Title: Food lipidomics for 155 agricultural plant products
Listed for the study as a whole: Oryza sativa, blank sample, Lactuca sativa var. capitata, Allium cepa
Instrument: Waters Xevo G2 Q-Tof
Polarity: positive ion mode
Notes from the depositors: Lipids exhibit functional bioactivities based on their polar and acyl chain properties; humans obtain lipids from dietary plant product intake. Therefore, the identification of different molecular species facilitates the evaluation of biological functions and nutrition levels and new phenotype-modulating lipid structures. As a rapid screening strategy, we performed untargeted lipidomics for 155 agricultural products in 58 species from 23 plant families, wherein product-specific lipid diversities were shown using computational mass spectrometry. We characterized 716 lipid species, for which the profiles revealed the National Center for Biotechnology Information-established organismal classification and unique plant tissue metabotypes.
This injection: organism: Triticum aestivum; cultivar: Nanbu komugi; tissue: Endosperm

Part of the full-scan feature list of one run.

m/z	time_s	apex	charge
211.135	800	1.5e3	-
123.079	800	9.0e2	-
171.100	800	7.6e2	-
223.132	801	7.7e2	-
255.123	801	7.7e2	-
239.129	801	9.8e2	-
271.150	801	7.0e2	-
243.123	801	6.2e2	-
195.103	801	6.1e2	-
167.105	802	1.2e3	-
105.955	802	8.4e2	-
188.959	802	1.6e3	-
260.152	802	1.2e3	-
229.145	802	1.2e3	-
251.183	802	7.5e2	-
190.958	803	1.5e3	-
145.983	803	9.1e2	-
199.095	803	8.6e2	-
115.078	803	7.1e2	-
193.124	803	6.9e2	-
251.129	803	6.9e2	-
213.149	803	8.7e2	-
119.091	803	7.4e2	-
262.172	803	7.2e2	-
318.190	803	6.4e2	-
257.140	803	6.0e2	-
241.144	803	8.7e2	-
274.170	803	7.4e2	-
245.140	803	7.2e2	-
279.162	803	6.0e2	-
255.158	804	1.7e3	-
155.107	804	1.2e3	-
251.186	804	8.1e2	-
170.129	804	1.4e3	-
239.130	804	8.7e2	-
201.113	804	1.1e3	-
185.118	804	1.1e3	-
167.107	804	1.0e3	-
195.138	804	7.9e2	-
212.140	804	7.2e2	-
267.121	804	6.1e2	-
269.168	804	6.0e2	-
209.118	805	1.1e3	-
267.153	805	8.1e2	-
213.151	805	7.1e2	-
204.123	805	6.6e2	-
225.146	805	9.2e2	-
269.141	805	7.8e2	-
209.114	805	1.4e3	-
213.114	806	1.2e3	-
155.110	806	9.7e2	-
253.145	806	8.6e2	-
265.142	806	7.3e2	-
181.126	806	6.4e2	-
246.173	806	9.0e2	-
197.154	806	5.8e2	-
244.156	806	1.2e3	-
262.168	806	7.9e2	-
274.169	806	6.8e2	-
156.109	806	7.4e2	-
183.136	806	7.0e2	-
167.108	807	1.3e3	-
276.145	807	6.0e2	-
239.124	807	1.1e3	-
267.161	808	6.6e2	-
245.135	808	6.5e2	-
262.162	808	6.5e2	-
187.095	808	6.2e2	-
286.164	808	8.6e2	-
272.145	808	7.6e2	-
253.184	808	7.2e2	-
179.108	808	6.9e2	-
251.192	808	5.8e2	-
153.093	809	9.7e2	-
241.145	809	1.1e3	-
129.103	809	7.9e2	-
271.154	809	7.3e2	-
239.158	809	7.0e2	-
195.105	809	6.4e2	-
246.170	809	9.2e2	-
274.164	809	8.9e2	-
246.132	809	6.2e2	-
199.098	810	6.5e2	-
262.167	810	1.0e3	-
141.093	810	7.2e2	-
260.148	810	9.7e2	-
195.125	810	8.9e2	-
187.099	810	7.4e2	-
225.113	811	1.1e3	-
255.160	811	1.1e3	-
199.100	811	6.0e2	-
246.174	811	7.2e2	-
225.151	811	6.2e2	-
195.138	811	1.3e3	-
288.178	812	1.1e3	-
260.153	812	9.5e2	-
185.120	812	9.3e2	-
267.162	812	7.4e2	-
244.162	812	7.1e2	-
271.198	812	6.2e2	-
